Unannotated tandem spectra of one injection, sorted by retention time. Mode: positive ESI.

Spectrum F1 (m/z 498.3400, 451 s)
{105.1338, 23} {184.1411, 234} {185.1023, 69} {479.3969, 1000} {480.2914, 198}

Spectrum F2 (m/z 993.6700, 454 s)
{104.1069, 616} {105.1101, 113} {124.9998, 24} {184.0734, 1000} {185.0770, 204} {186.0778, 77} {258.1100, 28} {259.1136, 11} {313.2741, 17} {314.2766, 14} {478.3295, 83} {479.3324, 112} {480.3354, 71} {496.3403, 411} {497.3435, 606} {498.3457, 422} {499.3483, 30}

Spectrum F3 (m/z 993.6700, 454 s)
{478.3995, 134} {479.4366, 168} {480.4307, 60} {496.5094, 809} {497.3957, 1000} {498.3192, 428} {499.0569, 10} {510.4106, 56} {511.4269, 75} {512.4022, 34} {599.5184, 258} {600.5231, 459} {601.4966, 233} {934.8316, 14} {975.8442, 11}

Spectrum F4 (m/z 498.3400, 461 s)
{104.1067, 444} {105.1099, 142} {106.1101, 13} {124.9999, 15} {184.0732, 1000} {185.0769, 362} {186.0775, 272} {259.1149, 12} {260.1147, 11} {314.2791, 11} {315.2812, 22} {479.3295, 15} {480.3349, 97} {498.3453, 317}

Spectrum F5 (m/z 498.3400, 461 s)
{104.1086, 97} {105.0957, 36} {184.0925, 338} {185.0940, 120} {186.0799, 58} {478.4107, 49} {479.4070, 829} {480.3623, 1000} {481.3941, 13}

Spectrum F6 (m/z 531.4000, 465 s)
{104.1067, 393} {105.1099, 121} {106.1102, 14} {124.9994, 11} {184.0732, 1000} {185.0768, 331} {186.0775, 210} {258.1104, 13} {347.3347, 11} {348.3396, 21} {512.3907, 43} {513.3945, 106} {531.4016, 243}

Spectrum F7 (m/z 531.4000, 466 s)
{125.1014, 11} {184.0750, 363} {185.0686, 121} {186.1162, 51} {511.6686, 57} {512.5013, 1000} {513.4613, 931}

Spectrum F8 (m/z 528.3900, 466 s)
{104.1067, 404} {184.0732, 1000} {258.1096, 23} {345.3268, 23} {510.3823, 104} {528.3929, 380}

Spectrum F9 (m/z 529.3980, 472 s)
{104.1068, 379} {105.1100, 95} {124.9996, 14} {184.0732, 1000} {185.0770, 220} {258.1108, 20} {347.3358, 27} {512.3921, 106}

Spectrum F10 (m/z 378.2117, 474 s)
{85.0858, 62} {97.0769, 418} {101.0290, 122} {109.0685, 117} {111.0415, 209} {113.0817, 301} {115.1151, 416} {123.1370, 276} {125.0461, 81} {137.1776, 67} {141.1427, 226} {151.1669, 71} {153.1539, 67} {155.1971, 90} {157.1209, 241} {159.0862, 93} {177.1422, 70} {195.1308, 180} {248.2353, 234} {250.2277, 71} {279.2141, 61} {290.2451, 64} {318.2249, 184} {320.2757, 108} {342.3597, 164} {343.2956, 101} {360.3071, 1000} {361.2361, 836}

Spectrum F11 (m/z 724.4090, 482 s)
{341.1909, 138} {406.3482, 218} {421.3418, 227} {422.2748, 150} {465.1876, 280} {503.4744, 132} {509.2438, 133} {534.5200, 220} {581.5610, 133} {592.5111, 228} {593.4979, 146} {594.5556, 411} {621.3009, 258} {648.5970, 176} {650.5696, 225} {661.5081, 138} {663.4800, 353} {664.4215, 141} {665.4851, 308} {666.5120, 137} {671.6909, 166} {680.3101, 140} {689.5128, 229} {692.8807, 182} {694.3480, 246} {705.6414, 185} {706.6306, 1000} {707.6236, 924}

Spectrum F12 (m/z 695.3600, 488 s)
{184.0910, 1000} {307.3272, 176} {377.1517, 101} {395.2399, 80} {405.2838, 89} {421.2568, 96} {423.3943, 88} {451.2031, 95} {465.1852, 75} {479.3641, 84} {495.3169, 84} {505.5018, 78} {521.3825, 86} {525.2713, 96} {565.3373, 210} {591.3527, 88} {595.3595, 86} {607.3900, 150} {619.5049, 82} {621.4404, 105} {635.3704, 331} {637.4779, 236} {649.3362, 129} {659.5247, 127} {663.5546, 85} {676.6065, 90} {677.5004, 621} {678.5356, 273}

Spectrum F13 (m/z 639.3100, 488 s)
{147.1169, 11} {296.1138, 11} {337.0236, 37} {338.0267, 50} {339.0277, 30} {393.0864, 51} {394.0895, 81} {395.0915, 85} {470.1227, 29} {471.1209, 36} {525.1761, 25} {526.1837, 169} {527.1857, 345} {582.2455, 219} {583.2487, 1000} {639.3102, 124}

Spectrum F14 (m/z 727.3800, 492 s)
{123.0417, 23} {181.0839, 13} {184.0742, 16} {195.0993, 12} {237.1097, 10} {313.1205, 11} {369.1822, 131} {370.1865, 14} {557.2053, 56} {558.2133, 11} {613.2690, 421} {614.2730, 97} {669.3311, 1000} {670.3361, 248} {727.3846, 247}

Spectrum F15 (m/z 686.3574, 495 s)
{386.1993, 68} {401.2086, 50} {431.1523, 20} {468.2817, 17} {555.3041, 10} {556.4927, 15} {598.2258, 13} {626.5222, 36} {627.4417, 28} {628.4182, 21} {630.4704, 11} {642.5008, 11} {651.5779, 34} {668.3235, 70} {669.3923, 1000} {670.2049, 20}

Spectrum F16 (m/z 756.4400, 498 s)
{133.0851, 104} {184.0734, 123} {300.3723, 40} {323.1644, 43} {369.1817, 139} {372.2461, 45} {480.9845, 43} {525.1658, 44} {545.8060, 46} {557.1951, 87} {613.2681, 388} {615.3485, 39} {669.3304, 1000} {697.3995, 104} {698.4044, 94} {756.4403, 92}

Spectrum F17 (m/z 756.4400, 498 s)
{475.2451, 15} {476.3097, 15} {477.3354, 12} {625.5872, 13} {626.4297, 12} {635.4668, 21} {656.8787, 11} {669.3072, 1000} {670.0226, 19} {680.5019, 12} {694.9077, 11} {695.7576, 17} {696.5661, 34} {697.5321, 40} {698.3923, 20} {703.3348, 10} {713.6881, 15} {720.8406, 12} {721.4732, 18} {737.5873, 26} {738.5501, 64} {739.4627, 23} {747.2848, 173} {748.0977, 38}

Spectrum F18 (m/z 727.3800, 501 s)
{113.9130, 44} {193.0606, 47} {259.9167, 42} {293.8471, 36} {313.1206, 39} {367.0848, 46} {369.1819, 154} {384.2647, 47} {557.2106, 60} {613.2689, 422} {669.3303, 1000} {682.9834, 44} {727.3808, 276}

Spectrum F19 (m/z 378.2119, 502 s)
{97.1082, 70} {99.0993, 99} {111.1230, 52} {113.1093, 91} {115.1414, 85} {123.1411, 44} {139.1726, 28} {141.1574, 51} {142.1572, 30} {151.1241, 73} {153.1622, 22} {155.1170, 36} {159.1271, 25} {195.2354, 37} {203.1885, 21} {231.1450, 30} {248.1073, 45} {278.2363, 24} {290.3147, 20} {319.2273, 1000} {320.2998, 43} {332.3742, 21} {333.3609, 43} {336.3604, 26} {337.2818, 40} {343.2378, 39} {360.3570, 219} {361.2732, 150}

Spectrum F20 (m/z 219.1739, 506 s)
{95.1298, 10} {99.0969, 28} {107.1231, 78} {123.0930, 101} {125.0413, 16} {135.1538, 151} {148.1631, 10} {149.1528, 87} {157.0645, 15} {159.1042, 435} {160.1816, 34} {161.1837, 296} {177.2111, 323} {178.0219, 59} {191.1743, 316} {201.1791, 1000} {202.2162, 27} {203.2491, 81} {217.1644, 11}

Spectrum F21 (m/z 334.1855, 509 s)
{97.0907, 267} {99.0693, 180} {101.1196, 242} {109.0620, 104} {111.0261, 150} {113.0118, 145} {115.1453, 187} {123.1437, 119} {131.1214, 56} {139.1046, 65} {141.0693, 76} {149.0708, 129} {157.1213, 157} {167.1675, 175} {169.1114, 262} {171.0906, 184} {193.1019, 51} {194.1375, 48} {201.2029, 61} {204.1566, 52} {215.1348, 128} {267.1883, 66} {270.9569, 69} {274.1693, 168} {298.2857, 108} {299.1965, 211} {316.2516, 680} {317.1561, 1000}

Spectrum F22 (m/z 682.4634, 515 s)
{367.6680, 27} {369.2795, 97} {385.4102, 36} {524.3630, 45} {551.4017, 27} {552.3472, 54} {561.3529, 38} {568.7570, 28} {571.3555, 36} {579.4277, 28} {594.5076, 42} {599.1722, 26} {605.5375, 25} {606.4979, 39} {622.4286, 46} {624.5509, 54} {627.3859, 1000} {636.8751, 35} {637.5722, 34} {638.3798, 29} {645.6548, 25} {646.8145, 27} {647.6014, 91} {650.5375, 981} {655.4761, 52} {664.5400, 218} {665.5288, 164} {673.9227, 56}

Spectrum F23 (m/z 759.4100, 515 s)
{117.9600, 12} {123.0420, 42} {133.0854, 17} {137.0573, 16} {149.0451, 17} {164.9210, 17} {181.0842, 18} {184.0731, 189} {185.0768, 13} {195.0993, 15} {211.0940, 18} {221.0845, 16} {222.0837, 13} {223.0930, 14} {241.0624, 43} {245.0935, 101} {277.8773, 13} {283.2627, 128} {284.2661, 79} {299.0643, 24} {301.1564, 44} {355.0634, 17} {366.7257, 10} {371.1965, 40} {401.2082, 1000} {562.0414, 11} {661.4329, 23} {701.3580, 463}

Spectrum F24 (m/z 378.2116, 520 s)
{95.0761, 112} {99.0268, 556} {101.1232, 241} {109.0721, 86} {111.0925, 218} {113.0162, 331} {115.0387, 385} {123.1453, 252} {137.1302, 108} {141.0425, 192} {142.1777, 85} {157.0393, 323} {159.1073, 131} {169.1526, 78} {179.1383, 85} {196.2044, 78} {231.1348, 130} {248.2185, 294} {271.2928, 75} {289.2602, 72} {290.3368, 152} {318.1713, 240} {319.1780, 193} {336.3137, 102} {342.1526, 83} {343.2192, 120} {360.1691, 1000} {361.2237, 631}

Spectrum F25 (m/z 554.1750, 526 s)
{283.2652, 49} {305.2105, 41} {307.1861, 37} {309.2395, 85} {337.3924, 37} {365.1991, 46} {371.1656, 69} {421.3893, 37} {423.3382, 52} {424.3130, 65} {439.4396, 43} {465.3737, 62} {493.5439, 55} {494.4152, 64} {495.4025, 47} {496.3759, 68} {509.5296, 72} {510.6189, 48} {517.4769, 69} {518.5276, 53} {519.3409, 106} {521.6969, 46} {524.6913, 39} {535.4462, 162} {536.4782, 445} {537.4224, 1000} {538.0428, 52} {545.6666, 52}

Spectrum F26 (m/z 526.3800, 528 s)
{104.1067, 42} {105.1101, 18} {184.0732, 1000} {185.0769, 389} {186.0777, 288} {199.1328, 26} {283.2624, 36} {470.1202, 23} {508.3678, 45} {526.3839, 100}

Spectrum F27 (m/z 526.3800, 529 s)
{124.9819, 17} {184.0662, 785} {185.0811, 324} {186.0815, 182} {506.4469, 45} {507.4499, 323} {508.4255, 1000} {509.4174, 142}

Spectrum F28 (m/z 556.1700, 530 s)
{283.2823, 89} {310.2507, 33} {311.3034, 118} {313.1713, 69} {323.1674, 32} {367.0675, 48} {369.3710, 36} {371.2223, 87} {381.2564, 41} {409.2510, 40} {425.2639, 34} {426.3402, 55} {437.3834, 32} {467.3572, 49} {479.2494, 36} {481.3004, 55} {495.5197, 105} {497.2141, 224} {498.2715, 34} {511.3419, 33} {519.5252, 91} {520.8342, 100} {521.5101, 119} {537.4680, 308} {538.4601, 558} {539.3732, 1000} {547.0679, 240} {547.8041, 70}

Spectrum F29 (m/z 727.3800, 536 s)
{253.0621, 224} {311.1868, 321} {367.3041, 298} {369.2235, 243} {409.2289, 195} {411.2372, 182} {423.3097, 249} {425.3220, 194} {427.2993, 207} {441.2527, 183} {483.2239, 389} {497.2192, 209} {537.3666, 204} {539.2783, 198} {541.2869, 194} {581.3578, 189} {597.3339, 923} {629.3683, 329} {639.4204, 440} {667.5109, 663} {668.6066, 318} {669.4584, 554} {683.4160, 189} {691.4630, 197} {695.6376, 191} {709.4908, 1000} {710.5100, 296} {718.7592, 312}

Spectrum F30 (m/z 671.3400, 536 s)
{181.0259, 289} {182.0298, 71} {183.0297, 39} {189.0303, 44} {197.0575, 59} {227.0473, 35} {245.0929, 94} {246.0976, 54} {283.1090, 105} {283.2625, 109} {284.1131, 91} {285.1156, 36} {313.1193, 249} {314.1231, 245} {315.1259, 126} {363.1721, 174} {369.1819, 528} {370.1859, 806} {371.1885, 530} {419.2332, 55} {502.1512, 37} {557.2078, 71} {558.2090, 413} {559.2116, 515} {575.3499, 52} {613.2822, 29} {614.2712, 417} {615.2752, 1000}

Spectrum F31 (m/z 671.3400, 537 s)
{197.0521, 53} {283.2849, 115} {284.2884, 60} {363.3943, 13} {367.2095, 11} {369.2267, 56} {370.1610, 51} {371.3207, 27} {415.3108, 10} {419.2146, 40} {475.3366, 71} {483.2346, 11} {541.3399, 27} {557.2688, 20} {558.3091, 50} {559.3090, 37} {565.3611, 18} {575.4114, 361} {583.4503, 28} {593.4160, 732} {611.5385, 21} {613.4714, 138} {614.3876, 939} {615.3446, 1000} {621.3595, 172} {639.4114, 393} {653.4775, 480} {654.5386, 307}

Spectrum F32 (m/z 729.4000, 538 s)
{253.1111, 61} {295.1001, 42} {311.1129, 50} {339.1906, 42} {367.2141, 49} {369.2234, 50} {383.1047, 72} {397.2208, 60} {425.1722, 37} {427.1703, 41} {441.1207, 41} {485.1827, 76} {501.3742, 36} {541.3053, 69} {571.2954, 43} {599.3578, 172} {613.3433, 36} {629.3480, 36} {631.2802, 54} {641.4050, 100} {644.4531, 41} {653.5643, 54} {655.4799, 97} {669.4479, 106} {670.7175, 111} {671.3618, 1000} {711.4515, 246} {712.5492, 118}

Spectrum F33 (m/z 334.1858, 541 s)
{97.1211, 295} {99.0634, 255} {109.1017, 155} {111.1182, 102} {113.1025, 231} {115.1531, 266} {123.1429, 104} {124.9651, 72} {141.1519, 65} {149.0765, 194} {151.1986, 55} {157.1478, 134} {167.2141, 162} {169.1769, 289} {171.1208, 219} {185.1467, 53} {187.1684, 69} {204.1748, 56} {215.1951, 163} {241.2596, 51} {257.2108, 50} {267.2751, 55} {270.9144, 78} {274.2535, 104} {298.2668, 135} {299.2556, 148} {316.3563, 602} {317.1696, 1000}

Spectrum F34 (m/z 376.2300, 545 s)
{97.0845, 124} {99.0327, 349} {101.0970, 47} {109.1259, 40} {111.0679, 65} {113.0859, 88} {115.0342, 81} {127.1121, 32} {141.1325, 60} {153.1391, 35} {155.1063, 33} {157.0022, 537} {169.1086, 49} {171.1545, 49} {271.2106, 33} {281.2644, 31} {285.2618, 35} {299.0111, 71} {313.2712, 47} {316.2883, 114} {317.1257, 42} {318.3169, 37} {319.2067, 39} {325.0220, 44} {340.2734, 64} {341.1581, 380} {358.3114, 334} {359.1545, 1000}

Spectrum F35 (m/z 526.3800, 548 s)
{104.1068, 421} {105.1100, 120} {106.1104, 11} {124.9997, 13} {184.0733, 1000} {185.0769, 352} {186.0777, 228} {258.1094, 18} {342.3078, 17} {343.3124, 17} {507.3639, 38} {508.3666, 118} {526.3771, 241}

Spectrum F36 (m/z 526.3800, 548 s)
{184.0572, 293} {185.0727, 111} {186.1013, 42} {507.4442, 1000} {508.3712, 755}

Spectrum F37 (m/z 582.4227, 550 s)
{524.4279, 1000} {525.1730, 29} {526.2114, 68} {547.3018, 15} {564.4272, 69} {565.4760, 604} {566.0992, 14}

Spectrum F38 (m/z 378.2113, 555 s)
{99.0017, 488} {101.0622, 160} {109.1250, 80} {113.0905, 287} {115.0754, 404} {123.0790, 282} {124.1336, 89} {137.1527, 115} {141.0726, 197} {142.1028, 150} {155.1678, 72} {157.0478, 344} {167.1584, 88} {171.2192, 82} {179.1820, 114} {230.9183, 97} {248.1782, 361} {290.2740, 161} {311.2841, 117} {318.2497, 171} {319.1759, 108} {320.1970, 119} {332.3307, 94} {333.2798, 79} {342.3536, 103} {343.1295, 149} {360.2605, 732} {361.1769, 1000}

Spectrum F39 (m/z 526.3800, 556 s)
{104.1068, 443} {105.1100, 146} {106.1105, 17} {184.0732, 1000} {185.0770, 372} {186.0776, 278} {343.3117, 23} {503.3684, 10} {508.3671, 139} {526.3773, 287}

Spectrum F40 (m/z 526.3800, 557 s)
{184.0528, 244} {185.0886, 92} {186.1573, 52} {506.4270, 35} {507.4095, 459} {508.3966, 1000} {509.2927, 29} {526.3879, 57}

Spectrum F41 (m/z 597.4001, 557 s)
{203.1086, 18} {219.1554, 1000} {523.5474, 12} {524.2708, 38} {578.2995, 14} {579.5473, 73} {580.3464, 167}

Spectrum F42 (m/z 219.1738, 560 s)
{95.1244, 35} {99.0795, 27} {107.1405, 84} {111.1191, 51} {113.1254, 75} {119.1621, 53} {125.0905, 71} {135.0900, 107} {137.0368, 84} {139.1602, 23} {145.1580, 42} {147.0970, 75} {149.1754, 181} {157.0262, 27} {159.0705, 337} {161.0804, 257} {163.1643, 248} {173.2196, 118} {175.1359, 149} {177.2260, 438} {178.0590, 56} {183.2134, 50} {196.0339, 57} {201.0848, 1000} {201.9838, 92} {203.1851, 633} {204.2162, 21}

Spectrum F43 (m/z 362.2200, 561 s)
{97.0570, 158} {99.0767, 214} {101.0983, 107} {109.0589, 32} {111.0818, 76} {113.0598, 142} {115.1212, 100} {139.1738, 58} {141.0121, 46} {157.1662, 101} {171.0817, 48} {211.1230, 34} {215.1711, 34} {232.0942, 35} {243.2115, 48} {260.2729, 42} {274.2159, 31} {275.3235, 32} {295.2697, 32} {302.2238, 87} {303.3790, 38} {316.3546, 33} {317.2400, 56} {326.2588, 41} {327.2289, 136} {343.4160, 103} {344.4165, 343} {345.2137, 1000}

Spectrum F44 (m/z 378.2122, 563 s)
{101.0832, 169} {111.1403, 205} {113.1440, 335} {115.1573, 216} {117.1161, 65} {123.0525, 222} {137.0887, 59} {141.1783, 212} {153.1948, 72} {155.1441, 59} {157.0111, 357} {159.1225, 144} {173.1410, 74} {231.2566, 70} {235.1409, 60} {248.2570, 202} {280.1454, 54} {301.1949, 108} {303.1892, 50} {317.7062, 88} {318.3550, 104} {319.3203, 136} {320.3285, 59} {343.2652, 174} {346.7993, 53} {359.2239, 119} {360.3058, 1000} {361.2401, 707}

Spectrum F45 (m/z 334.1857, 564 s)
{97.0811, 321} {99.0723, 219} {101.0923, 287} {109.1378, 196} {111.0892, 146} {113.1214, 182} {115.1426, 317} {125.0428, 81} {131.1640, 98} {149.1346, 255} {151.1758, 70} {155.1779, 104} {167.1269, 168} {169.1122, 278} {171.1669, 380} {180.0968, 70} {206.0654, 69} {215.1698, 288} {229.0938, 69} {257.2157, 88} {271.0902, 72} {274.1400, 157} {276.1312, 90} {292.2391, 71} {299.1418, 89} {306.2337, 115} {316.1914, 780} {317.1926, 1000}

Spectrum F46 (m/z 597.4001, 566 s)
{121.0617, 16} {123.0417, 94} {127.0468, 16} {137.0575, 46} {163.1107, 22} {181.0838, 36} {193.0836, 27} {195.0997, 36} {207.1001, 15} {209.0781, 27} {212.8246, 16} {219.1743, 1000} {221.1142, 19} {223.0946, 36} {237.1110, 57} {239.0912, 27} {253.1065, 24} {267.1233, 26} {279.1176, 21} {295.1520, 32} {301.1135, 15} {318.2145, 27} {337.1628, 16} {353.1573, 16} {383.3906, 16} {409.2097, 16} {565.3829, 113} {579.4401, 40}

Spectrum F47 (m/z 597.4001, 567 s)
{203.0844, 16} {219.1467, 1000} {236.9645, 26} {253.1625, 15} {267.1163, 15} {293.1377, 14} {295.2230, 20} {309.2163, 22} {337.2945, 17} {353.1994, 37} {365.2723, 19} {367.1638, 16} {409.2888, 19} {411.2049, 14} {425.2509, 18} {439.3204, 19} {467.1987, 41} {483.2754, 23} {509.2499, 23} {521.3219, 22} {523.3317, 23} {524.3115, 44} {537.2798, 48} {539.2867, 44} {561.3607, 20} {565.3776, 85} {579.3334, 213} {580.3898, 216}

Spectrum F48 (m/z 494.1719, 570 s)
{123.0957, 79} {157.0233, 58} {222.9270, 53} {323.3401, 69} {363.2736, 97} {364.1723, 81} {379.2979, 97} {391.3629, 71} {394.3015, 53} {404.6597, 60} {406.2246, 78} {431.2261, 93} {433.3110, 106} {434.4239, 203} {435.3123, 103} {436.2696, 120} {447.2536, 59} {448.5174, 73} {449.4551, 64} {450.3242, 67} {457.4875, 104} {458.3713, 95} {459.3181, 73} {475.4853, 903} {476.3980, 1000} {477.4400, 457} {482.4892, 54} {486.0803, 89}

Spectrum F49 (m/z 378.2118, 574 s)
{85.1150, 130} {97.1314, 395} {99.1007, 608} {101.1346, 181} {109.1391, 100} {111.1255, 230} {113.1143, 332} {115.0518, 314} {123.0480, 304} {137.1282, 173} {139.1104, 108} {141.0820, 229} {142.0419, 121} {155.1601, 103} {157.1243, 252} {191.0954, 101} {231.1644, 95} {248.2089, 293} {290.2050, 90} {315.3362, 89} {318.2119, 128} {319.3231, 77} {320.2852, 116} {332.2929, 74} {342.2525, 78} {343.1999, 154} {360.0803, 1000} {361.2094, 884}

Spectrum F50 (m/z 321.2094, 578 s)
{123.1568, 63} {177.1967, 52} {191.1542, 59} {193.0681, 75} {209.1500, 51} {221.1315, 51} {233.2391, 129} {261.1202, 215} {263.2858, 172} {275.2898, 132} {277.2608, 85} {279.3009, 97} {285.2146, 124} {303.2526, 1000} {304.2024, 139}

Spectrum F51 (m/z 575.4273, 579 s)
{295.2141, 94} {297.2224, 178} {387.3936, 68} {389.3162, 32} {403.4206, 76} {443.3767, 32} {445.3900, 57} {461.4053, 82} {487.4461, 36} {515.3831, 69} {517.4539, 40} {521.4875, 61} {539.4983, 158} {556.5184, 54} {557.5224, 1000} {558.4069, 59}

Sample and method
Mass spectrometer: LTQ Velos ETD
Method: LC-MS/MS lipidomics, positive mode
Run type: pooled QC
Dataset: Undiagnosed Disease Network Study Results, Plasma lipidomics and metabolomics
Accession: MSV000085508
